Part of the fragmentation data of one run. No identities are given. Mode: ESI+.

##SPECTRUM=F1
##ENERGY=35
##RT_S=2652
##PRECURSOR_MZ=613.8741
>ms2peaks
333.994: 19
357.106: 32
363.125: 65
453.040: 23
503.896: 22
556.174: 30
562.787: 69
567.809: 87
570.228: 76
576.091: 82
578.136: 69
594.047: 54
595.845: 100
596.577: 22
598.003: 50
$$$$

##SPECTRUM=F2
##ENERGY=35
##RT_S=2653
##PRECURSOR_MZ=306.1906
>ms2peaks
97.038: 3
110.933: 7
125.085: 17
149.174: 8
155.108: 5
165.006: 18
169.049: 4
175.109: 5
200.052: 5
204.175: 3
205.782: 3
225.079: 8
230.137: 11
232.057: 5
241.966: 11
242.996: 100
245.944: 4
247.121: 4
261.147: 65
263.999: 7
264.876: 55
269.940: 4
271.112: 35
276.106: 9
288.125: 100
289.057: 97
293.263: 3
$$$$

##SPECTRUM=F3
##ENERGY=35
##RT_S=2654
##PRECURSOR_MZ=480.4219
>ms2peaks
177.068: 32
199.095: 33
257.013: 12
348.186: 16
377.974: 19
403.175: 24
408.895: 62
421.116: 100
435.243: 25
439.413: 40
443.960: 46
452.782: 38
463.431: 34
464.195: 21
$$$$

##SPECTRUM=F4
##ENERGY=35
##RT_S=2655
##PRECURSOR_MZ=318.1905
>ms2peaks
126.961: 3
137.044: 4
139.166: 9
141.084: 5
171.988: 5
177.078: 4
190.011: 5
197.192: 4
199.012: 3
212.934: 7
214.929: 5
218.130: 7
255.089: 62
269.125: 7
272.315: 14
273.137: 42
277.024: 27
282.146: 15
283.030: 69
299.982: 100
300.977: 74
$$$$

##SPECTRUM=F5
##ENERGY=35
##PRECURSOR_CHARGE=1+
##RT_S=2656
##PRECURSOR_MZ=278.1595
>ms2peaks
100.985: 3
114.977: 11
120.941: 4
122.095: 3
150.879: 3
154.993: 5
160.107: 5
169.000: 18
183.086: 4
204.187: 12
219.201: 19
222.202: 6
232.265: 15
233.148: 4
234.768: 6
236.188: 49
237.025: 39
243.263: 14
250.097: 7
254.887: 11
260.270: 100
261.045: 14
262.932: 10
266.970: 5
268.964: 4
$$$$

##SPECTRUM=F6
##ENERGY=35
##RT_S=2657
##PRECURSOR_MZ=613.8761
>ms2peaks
298.111: 25
496.476: 40
509.248: 58
525.453: 21
569.975: 39
583.792: 30
595.236: 43
595.941: 100
597.143: 47
613.883: 18
$$$$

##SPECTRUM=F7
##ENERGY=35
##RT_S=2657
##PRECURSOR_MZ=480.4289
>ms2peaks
205.846: 27
210.954: 23
215.028: 21
231.073: 34
285.065: 29
295.145: 32
306.128: 60
328.274: 18
339.121: 25
343.123: 47
416.878: 100
421.099: 23
423.466: 60
426.802: 45
438.064: 24
445.193: 14
446.820: 35
451.548: 49
456.718: 62
459.131: 100
462.008: 50
462.841: 45
464.997: 16
$$$$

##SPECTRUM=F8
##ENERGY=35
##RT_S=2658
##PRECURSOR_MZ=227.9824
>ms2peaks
186.959: 100
208.978: 4
210.173: 6
$$$$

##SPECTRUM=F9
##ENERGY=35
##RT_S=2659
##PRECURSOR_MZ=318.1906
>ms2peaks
128.052: 7
139.086: 5
145.144: 5
155.153: 3
161.031: 7
167.894: 3
172.093: 10
179.230: 11
184.817: 5
217.910: 7
219.134: 6
227.200: 12
237.222: 13
241.078: 4
243.264: 3
255.293: 16
256.055: 7
258.271: 13
268.999: 6
272.043: 18
273.053: 31
275.208: 7
277.008: 31
278.296: 12
282.151: 7
282.935: 17
287.093: 16
294.794: 5
300.141: 100
301.093: 85
306.316: 11
309.366: 10
$$$$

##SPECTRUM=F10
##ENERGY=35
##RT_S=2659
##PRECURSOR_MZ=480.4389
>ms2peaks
152.987: 12
189.065: 17
219.044: 12
249.251: 8
253.022: 8
263.072: 25
273.247: 17
279.024: 16
291.347: 16
316.350: 14
328.209: 13
364.252: 14
373.051: 10
405.058: 10
439.021: 8
444.954: 26
453.057: 13
457.387: 38
462.180: 100
463.098: 23
470.924: 10
472.270: 10
$$$$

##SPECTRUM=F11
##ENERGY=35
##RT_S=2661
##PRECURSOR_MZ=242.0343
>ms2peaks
81.055: 3
108.973: 9
111.021: 7
123.098: 11
145.073: 4
157.011: 8
163.104: 4
171.097: 6
182.082: 5
187.008: 4
196.005: 8
198.990: 3
200.249: 8
200.991: 100
206.162: 7
207.264: 6
214.168: 10
219.150: 3
223.155: 23
224.126: 43
225.253: 9
$$$$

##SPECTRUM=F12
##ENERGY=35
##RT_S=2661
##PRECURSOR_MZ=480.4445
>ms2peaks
173.146: 32
192.828: 14
217.183: 11
226.233: 19
226.890: 12
251.246: 50
267.014: 21
277.242: 13
333.927: 30
368.972: 17
387.994: 48
394.197: 13
400.078: 28
410.779: 9
417.134: 41
421.089: 28
426.019: 18
434.104: 57
436.186: 40
437.307: 17
438.486: 34
444.195: 11
453.157: 15
462.410: 100
464.941: 21
465.863: 11
$$$$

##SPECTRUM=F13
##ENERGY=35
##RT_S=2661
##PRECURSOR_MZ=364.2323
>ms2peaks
109.064: 10
114.988: 26
138.833: 10
141.162: 4
152.072: 5
154.983: 21
168.959: 36
171.176: 10
173.046: 8
180.134: 16
183.026: 10
204.780: 8
215.189: 11
222.928: 10
232.057: 8
233.025: 5
242.308: 5
247.006: 12
251.091: 20
252.104: 5
259.139: 5
264.245: 7
266.011: 8
266.752: 4
281.222: 7
287.040: 5
289.181: 4
293.217: 15
297.755: 6
301.177: 7
304.828: 16
306.218: 12
318.180: 43
319.189: 8
346.070: 100
346.968: 62
$$$$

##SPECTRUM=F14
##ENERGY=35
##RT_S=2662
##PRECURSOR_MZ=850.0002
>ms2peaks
512.233: 63
790.527: 94
803.973: 100
830.591: 76
$$$$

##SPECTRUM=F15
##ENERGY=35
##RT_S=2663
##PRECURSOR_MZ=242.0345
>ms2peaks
83.068: 5
99.075: 4
109.021: 11
134.984: 7
138.979: 6
172.000: 3
177.113: 4
184.038: 3
196.152: 6
200.940: 100
205.234: 8
205.986: 4
208.209: 3
223.069: 27
224.155: 50
225.176: 7
$$$$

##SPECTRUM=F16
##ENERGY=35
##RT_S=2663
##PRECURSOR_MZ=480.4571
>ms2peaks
183.057: 28
205.950: 27
227.171: 15
283.907: 25
313.161: 38
363.354: 11
372.887: 13
376.174: 30
392.035: 20
403.167: 26
417.166: 22
419.308: 13
434.228: 58
443.716: 27
444.928: 58
461.357: 23
462.268: 100
463.698: 14
464.500: 16
$$$$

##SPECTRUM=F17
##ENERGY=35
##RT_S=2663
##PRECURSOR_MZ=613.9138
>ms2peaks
325.027: 32
358.175: 23
374.410: 96
385.420: 46
429.178: 100
483.204: 37
545.944: 32
568.661: 84
577.762: 86
581.305: 46
595.226: 67
596.123: 47
$$$$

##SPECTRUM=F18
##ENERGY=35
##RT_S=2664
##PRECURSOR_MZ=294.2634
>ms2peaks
230.856: 7
249.180: 100
253.012: 3
275.997: 10
276.987: 4
$$$$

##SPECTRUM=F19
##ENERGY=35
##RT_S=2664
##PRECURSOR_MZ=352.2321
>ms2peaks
113.026: 12
123.047: 25
131.024: 20
140.899: 6
163.067: 11
171.012: 6
181.148: 4
187.058: 6
202.117: 9
214.840: 5
246.158: 6
247.755: 5
249.842: 3
278.092: 25
279.769: 5
281.209: 17
288.775: 48
289.899: 14
292.215: 5
293.702: 16
308.346: 5
311.069: 21
316.021: 17
318.829: 7
329.348: 12
334.188: 100
335.270: 32
336.912: 17
343.791: 5
$$$$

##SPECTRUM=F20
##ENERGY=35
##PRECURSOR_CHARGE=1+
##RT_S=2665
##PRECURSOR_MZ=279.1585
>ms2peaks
148.983: 29
166.943: 5
203.218: 4
204.768: 100
221.192: 6
243.294: 4
261.167: 22
$$$$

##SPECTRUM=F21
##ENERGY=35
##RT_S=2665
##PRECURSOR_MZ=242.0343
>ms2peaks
109.131: 4
123.106: 6
134.997: 6
157.117: 4
183.080: 5
188.072: 3
196.059: 9
196.993: 5
198.085: 5
199.079: 9
200.923: 100
205.173: 13
206.134: 6
223.121: 39
224.239: 27
225.243: 11
$$$$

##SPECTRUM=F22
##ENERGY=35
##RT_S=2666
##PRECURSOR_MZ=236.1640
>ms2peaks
151.046: 8
165.985: 100
221.048: 4
$$$$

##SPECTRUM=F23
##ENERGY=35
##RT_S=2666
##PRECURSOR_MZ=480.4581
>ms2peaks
203.909: 68
225.096: 21
226.070: 19
233.188: 12
289.982: 21
378.028: 11
398.792: 35
417.131: 22
420.728: 69
426.928: 16
432.042: 69
435.154: 14
437.314: 39
438.689: 15
439.889: 81
445.034: 15
449.866: 19
461.418: 33
462.345: 100
463.208: 34
471.007: 22
$$$$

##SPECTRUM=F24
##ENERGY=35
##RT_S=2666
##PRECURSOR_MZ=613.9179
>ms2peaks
355.170: 40
356.022: 26
357.200: 39
560.200: 17
569.260: 84
594.295: 100
596.039: 40
604.070: 44
$$$$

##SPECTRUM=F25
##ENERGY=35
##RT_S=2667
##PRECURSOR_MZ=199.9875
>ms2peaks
158.847: 100
$$$$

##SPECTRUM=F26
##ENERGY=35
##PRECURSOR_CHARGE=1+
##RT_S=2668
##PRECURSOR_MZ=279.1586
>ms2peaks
149.016: 30
166.920: 6
200.998: 3
204.783: 100
206.962: 4
221.266: 6
235.173: 4
237.280: 7
243.154: 4
261.212: 13
$$$$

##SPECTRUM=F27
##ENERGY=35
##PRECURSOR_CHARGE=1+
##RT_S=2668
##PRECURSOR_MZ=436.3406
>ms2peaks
390.953: 100
418.650: 4
$$$$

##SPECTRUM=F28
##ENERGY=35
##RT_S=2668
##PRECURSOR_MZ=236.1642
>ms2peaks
151.000: 10
166.017: 100
$$$$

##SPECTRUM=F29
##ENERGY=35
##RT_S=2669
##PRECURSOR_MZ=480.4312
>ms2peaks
147.959: 45
219.084: 14
323.963: 13
335.100: 22
383.314: 18
389.978: 15
434.140: 77
434.813: 27
435.654: 15
438.856: 18
444.094: 56
445.077: 34
450.864: 9
457.903: 25
461.698: 17
462.470: 100
480.432: 24
$$$$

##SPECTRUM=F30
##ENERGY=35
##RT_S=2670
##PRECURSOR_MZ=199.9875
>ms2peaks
159.001: 100
$$$$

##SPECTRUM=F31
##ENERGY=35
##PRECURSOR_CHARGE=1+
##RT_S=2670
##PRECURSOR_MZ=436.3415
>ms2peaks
278.777: 3
390.975: 100
395.012: 3
418.053: 4
419.143: 5
$$$$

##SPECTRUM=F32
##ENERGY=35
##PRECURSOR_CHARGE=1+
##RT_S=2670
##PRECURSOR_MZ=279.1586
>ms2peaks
148.968: 28
166.824: 6
201.156: 3
204.828: 100
243.197: 3
260.994: 14
$$$$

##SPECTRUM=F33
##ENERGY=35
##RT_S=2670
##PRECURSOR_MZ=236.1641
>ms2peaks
151.088: 8
166.064: 100
221.159: 4
$$$$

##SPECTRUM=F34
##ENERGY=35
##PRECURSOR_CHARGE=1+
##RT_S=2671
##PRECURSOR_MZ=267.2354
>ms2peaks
95.045: 7
97.119: 5
109.067: 6
123.019: 16
137.081: 5
148.977: 7
155.017: 13
162.947: 4
169.140: 6
170.934: 4
179.140: 10
185.024: 4
189.188: 6
209.027: 22
210.783: 7
221.127: 18
223.255: 4
225.826: 9
231.290: 10
235.064: 28
239.213: 7
249.056: 100
249.995: 26
251.072: 23
252.115: 7
$$$$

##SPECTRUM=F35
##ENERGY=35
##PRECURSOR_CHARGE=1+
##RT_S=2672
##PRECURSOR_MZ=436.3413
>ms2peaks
149.005: 4
260.034: 4
279.068: 4
391.184: 100
401.239: 4
418.254: 6
419.238: 4
$$$$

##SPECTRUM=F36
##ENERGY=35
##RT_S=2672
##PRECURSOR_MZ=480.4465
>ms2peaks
301.060: 20
308.180: 24
368.142: 25
390.034: 10
399.401: 18
427.179: 29
428.783: 17
434.151: 10
435.939: 25
439.322: 11
451.834: 23
461.673: 59
462.346: 100
466.673: 12
$$$$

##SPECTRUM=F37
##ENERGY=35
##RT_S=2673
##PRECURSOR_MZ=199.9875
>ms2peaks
158.889: 100
183.096: 5
$$$$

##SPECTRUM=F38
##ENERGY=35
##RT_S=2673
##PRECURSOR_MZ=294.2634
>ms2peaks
229.994: 4
230.904: 12
249.144: 100
252.903: 3
276.136: 13
277.031: 7
$$$$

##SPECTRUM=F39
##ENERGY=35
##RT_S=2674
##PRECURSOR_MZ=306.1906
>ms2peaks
96.943: 10
113.074: 10
114.995: 16
125.039: 12
127.948: 4
130.985: 4
135.088: 4
142.929: 18
156.927: 9
162.206: 4
169.054: 8
172.201: 8
173.006: 5
182.867: 4
201.070: 16
217.006: 6
218.980: 5
232.274: 10
234.070: 4
243.195: 24
245.194: 6
246.986: 11
257.154: 11
260.132: 37
260.982: 14
265.194: 27
271.170: 9
276.103: 5
288.146: 100
289.188: 72
$$$$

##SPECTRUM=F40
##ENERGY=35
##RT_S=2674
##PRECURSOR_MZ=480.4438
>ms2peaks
165.211: 13
167.099: 15
235.959: 30
265.217: 58
290.178: 29
321.068: 11
363.294: 12
392.309: 14
393.451: 21
407.315: 15
416.712: 11
432.406: 33
434.179: 41
437.138: 43
444.878: 12
461.818: 100
462.552: 35
463.173: 35
$$$$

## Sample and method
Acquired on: LTQ-FT (Thermo Fisher Scientific)
Run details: a blank or control run
Dataset: LC-MS analysis of parsley
